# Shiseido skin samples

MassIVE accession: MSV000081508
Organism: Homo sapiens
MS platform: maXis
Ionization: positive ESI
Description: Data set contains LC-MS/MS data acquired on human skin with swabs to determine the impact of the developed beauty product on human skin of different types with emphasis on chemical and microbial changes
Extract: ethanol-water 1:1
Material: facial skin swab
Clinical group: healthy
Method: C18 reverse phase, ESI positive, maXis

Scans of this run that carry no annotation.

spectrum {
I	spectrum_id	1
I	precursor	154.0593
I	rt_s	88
m/z	Relative
97.0056	46
106.9925	78
125.0065	77
132.0440	276
137.0123	56
141.0472	156
142.0528	21
145.9901	58
154.0572	1000
}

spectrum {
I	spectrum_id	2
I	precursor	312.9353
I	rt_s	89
m/z	Relative
209.0308	90
228.8919	140
251.0240	237
260.8961	111
262.9024	117
264.8798	120
264.9079	173
272.8815	129
276.9027	315
277.9097	92
286.9057	90
293.0379	114
294.2023	110
294.9183	1000
297.2164	140
297.9128	75
301.9027	170
311.2549	177
}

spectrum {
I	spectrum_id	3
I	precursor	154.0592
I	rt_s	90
m/z	Relative
88.9823	66
95.0274	97
97.0071	65
100.9900	62
101.0273	59
110.0329	61
113.9636	39
119.0355	140
124.9759	78
132.0430	278
133.9808	57
135.0564	95
149.9824	58
154.0563	1000
}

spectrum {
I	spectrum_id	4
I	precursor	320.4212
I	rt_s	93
m/z	Relative
132.0673	110
189.0469	162
196.9128	166
202.8728	97
205.9246	256
207.0587	95
209.1251	85
223.9380	182
233.9400	100
236.8752	161
242.9443	108
245.0628	88
251.0811	313
267.8792	127
272.8820	101
277.0979	1000
295.1018	189
299.9104	117
}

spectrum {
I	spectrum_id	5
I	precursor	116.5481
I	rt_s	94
m/z	Relative
97.4949	1000
115.0144	828
}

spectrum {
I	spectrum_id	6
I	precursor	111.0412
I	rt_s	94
m/z	Relative
79.0182	1000
88.0258	932
92.9767	420
97.0325	506
99.8923	74
99.9803	185
109.0353	444
}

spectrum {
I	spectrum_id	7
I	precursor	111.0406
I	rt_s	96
m/z	Relative
74.9772	541
79.0159	595
97.0292	1000
104.0250	308
}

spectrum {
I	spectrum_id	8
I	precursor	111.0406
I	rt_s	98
m/z	Relative
88.0229	783
91.0313	390
97.0304	1000
100.0252	59
105.0343	74
108.9153	84
}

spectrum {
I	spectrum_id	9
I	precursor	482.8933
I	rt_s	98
m/z	Relative
270.8636	338
310.9153	791
332.8692	467
350.8858	416
369.8814	312
374.8189	375
376.8138	478
389.4515	320
392.8372	386
402.3318	305
407.9860	459
410.8427	551
411.8550	305
422.9005	302
428.8565	1000
446.8579	919
464.8770	971
466.8803	511
}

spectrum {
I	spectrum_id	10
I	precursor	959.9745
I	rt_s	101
m/z	Relative
253.8480	136
548.7654	605
559.9369	381
565.9570	211
583.8471	374
729.6536	327
736.6215	599
748.8263	1000
834.1426	367
845.6661	394
908.1494	470
940.9897	333
947.8727	286
957.9680	408
}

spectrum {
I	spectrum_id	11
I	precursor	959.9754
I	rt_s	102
m/z	Relative
392.9441	50
480.1027	56
480.9286	63
499.8189	190
647.7398	143
664.7814	240
667.2036	93
692.9549	89
707.7045	132
713.1675	76
740.3188	182
769.6768	145
951.5250	65
958.0126	58
959.9778	1000
}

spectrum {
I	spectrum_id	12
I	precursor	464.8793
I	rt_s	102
m/z	Relative
117.0921	236
141.0944	236
296.8474	328
322.3456	344
330.3826	209
340.9431	214
350.8737	292
368.7926	234
368.8832	548
369.8976	355
374.8184	256
392.8254	669
410.8427	414
428.8541	411
429.8552	274
446.8553	760
447.8553	249
464.8739	1000
}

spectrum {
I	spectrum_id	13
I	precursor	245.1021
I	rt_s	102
m/z	Relative
171.9383	737
191.9448	816
194.9105	947
195.9419	755
208.0666	465
227.0224	395
230.9346	1000
}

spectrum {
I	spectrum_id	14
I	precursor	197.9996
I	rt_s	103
m/z	Relative
122.8573	58
158.1089	100
160.9776	579
174.9829	1000
175.9725	347
179.9909	458
184.9584	547
189.9687	689
192.9852	600
}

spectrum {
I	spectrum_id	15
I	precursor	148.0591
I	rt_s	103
m/z	Relative
84.9607	254
88.9406	129
100.9946	158
102.9654	137
126.0420	293
129.9787	169
130.9770	105
138.9899	147
139.0525	1000
140.0502	35
145.0688	136
148.0587	892
}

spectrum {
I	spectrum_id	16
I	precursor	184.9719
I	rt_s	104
m/z	Relative
84.9585	310
96.9989	335
115.9689	221
124.9746	492
125.9912	251
133.9796	229
142.9853	209
143.9946	209
162.0139	615
163.9643	246
166.9595	249
166.9898	226
172.9700	545
174.9848	399
181.0468	224
181.9791	154
184.9685	1000
}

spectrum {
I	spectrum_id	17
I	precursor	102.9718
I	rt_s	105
m/z	Relative
84.9624	1000
90.0165	318
94.9907	265
102.9710	865
}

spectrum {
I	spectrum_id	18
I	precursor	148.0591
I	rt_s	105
m/z	Relative
111.9705	209
117.0391	237
124.9761	290
126.0475	224
126.1484	94
133.0144	168
139.0539	1000
148.0588	827
}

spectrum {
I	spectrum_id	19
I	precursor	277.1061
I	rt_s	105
m/z	Relative
194.9065	66
198.9250	69
212.9302	68
216.9480	65
216.9725	70
221.9285	89
230.9245	70
234.9575	180
235.9549	113
248.9401	171
251.0862	64
251.9002	67
252.9704	125
258.9384	60
260.9102	66
266.9510	185
268.9500	131
277.1030	1000
}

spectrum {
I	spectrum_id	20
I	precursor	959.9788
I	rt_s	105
m/z	Relative
183.2103	57
410.8233	204
609.1716	170
627.7701	141
647.7615	144
658.3793	55
709.0154	40
721.6360	121
775.6682	155
798.6587	218
826.9528	259
844.1248	181
878.0088	69
959.9814	1000
}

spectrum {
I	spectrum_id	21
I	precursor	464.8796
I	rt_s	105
m/z	Relative
254.8742	180
332.8620	281
350.8785	212
368.8860	305
374.8227	496
375.8278	262
388.9004	264
392.8257	682
393.8379	218
410.8406	454
412.8506	210
428.8548	483
430.8532	418
446.8624	649
447.8609	230
448.8650	238
462.8593	236
464.8754	1000
}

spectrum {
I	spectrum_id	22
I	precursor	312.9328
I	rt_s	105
m/z	Relative
221.8708	134
229.9039	176
235.0916	133
240.8803	111
255.8759	173
258.8957	347
268.8877	148
276.8794	106
276.9047	546
277.9005	166
279.1619	111
286.9662	229
293.1199	196
294.9183	1000
295.9192	211
296.2808	108
301.1604	134
310.9256	139
}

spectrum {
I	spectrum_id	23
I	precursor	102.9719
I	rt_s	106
m/z	Relative
79.0205	168
84.9601	1000
88.0236	148
97.0338	142
102.9710	124
}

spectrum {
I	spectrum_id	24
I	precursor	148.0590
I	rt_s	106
m/z	Relative
97.0088	81
101.0615	58
117.0402	81
117.9655	67
124.9924	48
131.0702	72
139.0515	1000
148.0582	457
}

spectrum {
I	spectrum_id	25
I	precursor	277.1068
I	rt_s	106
m/z	Relative
198.9593	53
212.9218	44
230.9301	70
233.0383	36
233.0746	38
234.9503	126
235.0228	34
238.0672	31
248.9435	72
249.1078	31
250.9398	47
251.9103	31
252.9596	52
257.8828	35
257.9742	60
258.0937	44
266.9584	79
277.1039	1000
}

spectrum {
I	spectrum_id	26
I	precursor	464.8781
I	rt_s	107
m/z	Relative
314.7892	231
314.8574	662
320.8831	214
332.8643	226
350.8742	643
368.8912	509
374.8146	267
392.8333	1000
403.8478	212
410.8451	365
428.8512	801
429.8518	212
430.8495	520
439.2277	222
446.8738	580
448.8686	251
448.9183	217
464.8751	776
}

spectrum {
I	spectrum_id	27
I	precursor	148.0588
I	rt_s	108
m/z	Relative
84.9587	155
87.0454	269
105.0234	70
113.0363	127
115.9716	183
126.0407	126
130.0086	121
138.9899	126
139.0531	1000
143.9830	88
144.9533	151
148.0591	559
}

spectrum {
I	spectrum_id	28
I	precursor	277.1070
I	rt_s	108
m/z	Relative
119.0005	39
184.9162	37
193.8452	40
194.9024	46
200.9494	37
215.8966	34
224.8897	40
230.7810	26
233.1344	36
234.9515	132
248.9412	80
252.9610	70
253.9606	28
257.9688	80
259.0478	35
269.9257	51
275.1450	29
277.1043	1000
}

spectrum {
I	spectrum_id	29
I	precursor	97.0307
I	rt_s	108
m/z	Relative
79.0063	1000
79.0142	873
}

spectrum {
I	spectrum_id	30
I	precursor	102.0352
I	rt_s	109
m/z	Relative
79.0210	193
84.9623	1000
88.0233	197
94.0372	143
97.0266	31
99.0253	220
100.0341	296
}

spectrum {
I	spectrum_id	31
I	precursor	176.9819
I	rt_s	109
m/z	Relative
105.0319	104
106.9942	329
116.9749	177
126.0503	277
132.0467	171
133.0831	124
133.9798	256
140.9554	214
141.0486	253
141.9595	115
145.0873	191
154.0535	151
158.0003	344
158.9697	247
159.9648	124
160.9640	156
174.9870	132
176.9822	1000
}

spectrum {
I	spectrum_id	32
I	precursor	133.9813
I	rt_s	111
m/z	Relative
101.0610	618
112.0268	637
133.9790	1000
}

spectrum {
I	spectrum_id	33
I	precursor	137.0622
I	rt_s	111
m/z	Relative
84.9631	351
102.9702	1000
104.0319	317
106.9376	378
113.0366	355
114.0405	116
117.0338	375
118.0092	216
120.9883	367
137.0585	266
}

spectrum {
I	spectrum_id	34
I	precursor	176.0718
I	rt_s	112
m/z	Relative
87.0425	34
90.9496	41
130.0515	26
138.9644	69
140.9736	27
141.0501	37
142.9833	54
149.9065	14
154.0602	191
156.9749	82
157.0721	12
157.9750	31
157.9982	20
158.9726	109
158.9918	32
159.9687	24
166.0049	30
176.0701	1000
}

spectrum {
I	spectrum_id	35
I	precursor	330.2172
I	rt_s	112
m/z	Relative
101.0762	89
145.0889	97
154.0528	117
197.0915	102
258.8932	98
276.9113	242
294.9169	325
295.9106	103
299.9083	175
303.1852	106
305.9366	85
312.9303	600
313.1877	1000
313.8825	104
313.9277	129
314.1917	161
315.1907	82
320.3934	119
}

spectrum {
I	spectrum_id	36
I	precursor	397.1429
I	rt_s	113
m/z	Relative
219.0624	45
263.0753	106
307.1033	122
351.1323	1000
352.1427	132
}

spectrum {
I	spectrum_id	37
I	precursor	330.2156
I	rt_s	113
m/z	Relative
133.0863	103
145.0863	67
189.1148	94
205.0662	69
228.8612	70
258.8973	243
261.0755	78
276.8631	71
276.9019	167
278.8956	57
286.9081	91
286.9364	72
292.9838	101
293.9404	77
294.9143	320
312.9325	345
313.1861	1000
314.1840	167
}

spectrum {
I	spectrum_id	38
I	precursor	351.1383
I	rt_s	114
m/z	Relative
195.0278	198
207.0482	145
253.8652	137
263.0790	170
276.9118	135
281.0912	170
286.8784	156
290.8924	137
294.8893	187
302.8817	265
306.8940	187
312.9896	145
333.0151	147
333.1074	156
348.8699	263
349.1787	164
349.2025	132
351.1343	1000
}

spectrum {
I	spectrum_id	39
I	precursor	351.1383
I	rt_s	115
m/z	Relative
149.0945	123
163.0554	198
240.0281	123
251.0769	123
261.0635	123
265.8867	134
293.1872	126
307.1104	398
323.8765	120
333.8872	182
334.9199	130
337.3818	174
341.3923	161
347.9021	156
348.8781	200
349.1096	148
349.1939	369
351.1422	1000
}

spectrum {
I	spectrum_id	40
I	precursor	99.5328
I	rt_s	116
m/z	Relative
79.0187	501
88.0237	672
97.0291	1000
}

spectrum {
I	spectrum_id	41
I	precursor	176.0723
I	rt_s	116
m/z	Relative
84.9575	14
92.9478	18
100.9939	13
132.0456	24
138.9654	22
138.9924	15
140.9586	26
141.0541	28
147.9642	16
149.0139	20
149.0900	14
154.0583	188
156.0588	23
156.9753	30
157.9733	22
157.9990	22
158.0716	15
176.0702	1000
}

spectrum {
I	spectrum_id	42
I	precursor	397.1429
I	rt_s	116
m/z	Relative
219.0533	62
237.0658	35
263.0815	90
307.1089	144
351.1329	1000
352.1378	178
353.1245	40
}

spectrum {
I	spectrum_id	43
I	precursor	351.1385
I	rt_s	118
m/z	Relative
158.1164	76
201.9442	118
207.0572	81
219.0565	85
237.0605	75
262.9151	89
263.0846	110
270.1409	79
286.8749	96
307.1077	153
308.1053	74
313.1431	102
332.2401	101
332.8772	89
334.9221	82
349.1816	188
349.3163	150
351.1364	1000
}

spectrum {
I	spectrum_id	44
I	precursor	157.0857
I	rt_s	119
m/z	Relative
84.9626	34
95.0857	61
96.9983	28
97.9621	45
102.9696	40
107.0616	20
116.0042	25
120.9807	33
123.0826	36
124.9754	133
125.0044	29
127.9763	40
133.9794	114
134.9792	25
142.9848	60
151.0295	27
153.9592	28
157.0838	1000
}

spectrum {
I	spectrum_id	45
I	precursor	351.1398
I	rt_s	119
m/z	Relative
101.0591	74
175.0251	66
201.0514	66
224.9275	84
231.8952	61
237.0626	63
262.8846	62
263.0825	234
270.8774	93
281.0904	104
300.0484	75
306.8635	83
307.1088	107
315.8827	66
333.1202	63
347.9085	63
349.1987	63
351.1370	1000
}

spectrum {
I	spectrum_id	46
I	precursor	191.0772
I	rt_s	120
m/z	Relative
84.9662	294
100.9920	120
125.0334	280
142.0441	255
143.9944	523
144.1062	193
148.9691	154
156.9631	87
160.0520	231
162.0148	181
167.9601	164
169.0642	202
172.9974	294
191.0756	1000
}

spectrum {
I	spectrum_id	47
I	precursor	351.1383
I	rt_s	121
m/z	Relative
95.0870	72
189.0505	85
219.0551	70
237.0433	79
245.0838	72
258.8440	99
269.1013	92
272.8904	68
281.0924	124
307.1084	215
308.1017	72
312.9310	75
321.9069	76
322.0854	83
334.1154	65
338.9011	80
349.1868	234
351.1385	1000
}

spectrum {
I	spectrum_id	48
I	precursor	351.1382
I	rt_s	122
m/z	Relative
134.0450	72
210.9502	82
213.1169	62
218.0369	58
219.0527	117
233.8953	76
244.9050	53
258.8684	91
263.0790	250
267.1582	68
290.0997	51
298.8992	75
307.1062	171
310.3561	59
328.3863	60
332.3848	66
349.1795	56
351.1385	1000
}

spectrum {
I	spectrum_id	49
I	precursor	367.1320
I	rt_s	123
m/z	Relative
189.0447	45
207.0532	58
233.0709	59
251.0755	56
277.0944	176
321.1224	1000
322.1257	133
365.1814	47
}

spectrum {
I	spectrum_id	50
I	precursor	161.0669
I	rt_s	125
m/z	Relative
84.9602	9
104.0321	11
117.0389	22
119.0010	7
125.9870	8
126.0444	47
139.0522	190
143.9978	12
145.0184	19
148.0573	44
161.0654	1000
}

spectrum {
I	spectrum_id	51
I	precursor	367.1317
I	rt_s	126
m/z	Relative
189.0431	71
207.0538	80
233.0695	104
251.0810	98
277.0972	165
278.0976	34
321.1227	1000
322.1252	151
367.1290	32
}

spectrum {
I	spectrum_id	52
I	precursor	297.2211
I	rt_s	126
m/z	Relative
112.0947	46
117.0928	44
133.0867	60
153.1154	43
161.0686	78
177.1109	43
195.1215	79
234.1853	246
235.1895	51
252.2293	42
261.9127	50
269.9032	43
279.2441	44
279.9034	49
280.1892	1000
281.1940	341
283.1741	418
297.2178	711
}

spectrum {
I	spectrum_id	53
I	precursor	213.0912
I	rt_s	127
m/z	Relative
154.0608	58
160.0557	235
161.0143	26
161.0550	69
164.9237	41
175.0280	37
182.0806	57
189.0482	32
191.0759	99
193.0407	34
193.2402	17
200.9469	50
205.0386	43
213.0893	1000
}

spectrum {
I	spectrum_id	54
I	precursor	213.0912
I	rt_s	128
m/z	Relative
131.0027	77
138.0440	81
147.0524	105
152.9530	65
160.0560	415
165.9389	73
167.0698	96
168.0383	66
182.0681	135
186.0283	57
189.9859	59
191.0756	85
193.0391	66
197.1288	78
201.9431	108
201.9688	119
209.9498	81
213.0877	1000
}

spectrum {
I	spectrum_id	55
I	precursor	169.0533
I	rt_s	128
m/z	Relative
112.0184	138
125.0667	85
130.0498	60
134.0750	111
146.0291	104
147.0390	281
148.8645	11
160.9921	90
169.0513	1000
}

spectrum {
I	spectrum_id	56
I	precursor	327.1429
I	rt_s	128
m/z	Relative
123.0229	90
133.0883	32
158.1124	39
161.0659	56
176.0601	31
177.1109	40
193.0662	238
195.0631	60
229.0762	35
230.9280	34
264.9179	46
268.0783	35
283.1748	147
306.0181	40
307.1339	1000
308.1371	183
327.1396	302
}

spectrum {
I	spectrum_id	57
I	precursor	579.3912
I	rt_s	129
m/z	Relative
234.1845	292
262.1850	61
279.2080	48
280.1929	1000
281.1950	199
283.1764	412
284.1747	60
297.2147	443
298.2186	198
299.2302	60
427.8974	51
448.3144	53
468.9474	46
489.8383	45
490.7569	45
509.3793	48
532.1545	44
535.3281	46
}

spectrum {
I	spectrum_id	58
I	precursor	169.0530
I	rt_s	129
m/z	Relative
104.9659	147
138.9957	118
146.0303	194
151.0330	231
152.0231	221
152.0455	172
161.0652	159
162.0085	118
163.0119	190
169.0526	1000
}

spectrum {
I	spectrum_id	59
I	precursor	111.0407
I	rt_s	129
m/z	Relative
87.0060	509
88.0253	1000
96.0097	481
97.0300	551
}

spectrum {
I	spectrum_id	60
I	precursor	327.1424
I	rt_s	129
m/z	Relative
189.1084	124
193.0679	104
252.9110	141
272.8903	171
273.8857	87
274.8934	80
280.9350	96
283.1721	253
285.0394	141
291.8990	178
305.0496	90
307.1331	1000
307.2148	111
308.1456	153
308.9453	93
309.1392	83
325.2787	94
327.1402	133
}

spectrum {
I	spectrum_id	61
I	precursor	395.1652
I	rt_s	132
m/z	Relative
189.0386	40
207.0558	54
237.0677	50
254.1756	29
307.1064	105
310.9097	33
333.1320	35
337.3735	30
338.9007	40
347.0060	34
351.1317	174
352.1252	28
354.9744	28
371.9184	52
377.1979	36
393.1711	42
393.2107	51
395.1634	1000
}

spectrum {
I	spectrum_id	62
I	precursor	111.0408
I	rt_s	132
m/z	Relative
74.9879	185
79.0181	189
88.0233	1000
97.0302	151
100.0303	281
109.0295	210
}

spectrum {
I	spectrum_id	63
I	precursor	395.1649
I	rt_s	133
m/z	Relative
171.0340	44
189.0421	38
207.0638	43
214.9226	38
219.0556	69
263.0808	126
289.1038	55
302.9369	36
307.1065	67
310.9069	34
313.1892	37
324.8027	46
333.1385	45
339.8844	34
351.1313	154
375.8549	51
393.1716	37
395.1652	1000
}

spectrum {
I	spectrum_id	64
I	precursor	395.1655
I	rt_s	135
m/z	Relative
157.0837	40
188.0338	41
211.0701	34
261.0730	39
307.1069	92
310.9191	35
318.1105	34
330.8576	38
333.1388	36
347.8886	43
349.3946	51
351.1393	49
365.0179	35
368.8773	45
372.8802	63
374.8626	36
393.2118	44
395.1638	1000
}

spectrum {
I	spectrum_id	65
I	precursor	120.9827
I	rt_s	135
m/z	Relative
84.9603	1000
84.9887	49
102.9712	183
120.9815	355
}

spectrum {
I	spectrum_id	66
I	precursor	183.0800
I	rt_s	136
m/z	Relative
126.0472	6
130.0460	6
139.0522	45
142.9848	6
148.0560	10
160.0540	10
161.0654	184
163.0276	12
181.0387	11
183.0783	1000
}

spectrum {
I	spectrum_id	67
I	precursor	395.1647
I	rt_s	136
m/z	Relative
105.0809	438
120.0855	375
159.0831	358
189.0445	311
215.1451	443
219.0519	545
224.9798	502
235.1070	1000
277.0785	328
280.8636	426
282.0480	421
318.8288	392
322.9185	502
323.0943	323
333.8538	345
349.1685	617
360.3710	370
374.8922	336
}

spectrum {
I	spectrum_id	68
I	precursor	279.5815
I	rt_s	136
m/z	Relative
96.0911	198
143.0002	247
183.0842	356
185.0816	540
185.1174	200
186.0847	316
193.0688	202
203.0250	270
219.0177	443
223.0546	395
251.0812	200
253.0849	262
259.0656	659
260.0734	204
268.0712	940
269.9162	216
276.9016	227
277.0754	1000
}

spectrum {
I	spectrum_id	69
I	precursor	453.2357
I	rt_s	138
m/z	Relative
130.1561	28
157.9247	21
224.8843	21
233.0805	30
276.9661	23
277.1004	34
321.1256	57
327.2134	24
336.8665	20
346.9929	24
361.7683	26
361.8381	26
365.1562	223
366.1570	33
394.4763	25
415.9740	21
416.8769	23
453.2296	1000
}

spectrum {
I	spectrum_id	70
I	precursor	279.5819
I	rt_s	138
m/z	Relative
89.0260	314
153.0608	431
154.9544	277
155.0649	289
158.9964	296
183.0687	264
203.9166	654
209.0832	242
216.8887	239
232.0618	384
246.9957	242
253.9154	368
259.0493	239
261.0341	387
262.9642	327
268.0703	1000
277.0416	299
277.0859	289
}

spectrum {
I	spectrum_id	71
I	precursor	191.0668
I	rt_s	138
m/z	Relative
112.0160	73
132.9583	46
147.0437	140
158.9960	85
160.9920	47
162.0057	45
169.0540	176
174.9753	117
179.0046	234
187.9557	89
191.0640	1000
}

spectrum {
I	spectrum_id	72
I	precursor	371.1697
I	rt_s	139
m/z	Relative
175.0560	151
193.0656	441
194.0720	55
195.0605	62
219.0807	68
263.1065	155
264.1061	41
351.1596	1000
352.1627	235
353.1649	39
369.1737	50
371.1658	157
}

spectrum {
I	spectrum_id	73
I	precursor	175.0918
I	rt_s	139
m/z	Relative
105.0161	65
106.9949	76
118.0534	77
121.0310	61
125.0070	136
125.9751	117
131.0605	97
131.0709	80
144.0765	81
153.0768	263
156.0109	86
156.9729	323
158.9705	109
165.0656	58
173.0571	52
175.0887	1000
}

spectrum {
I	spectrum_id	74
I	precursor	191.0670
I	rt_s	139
m/z	Relative
89.9422	57
117.9276	86
132.9596	40
133.0844	118
134.9730	72
136.9519	85
138.0334	557
142.9506	73
146.0390	117
156.9699	93
160.0487	94
162.0159	77
170.9583	34
174.9157	56
174.9774	188
174.9970	83
179.0016	188
191.0635	1000
}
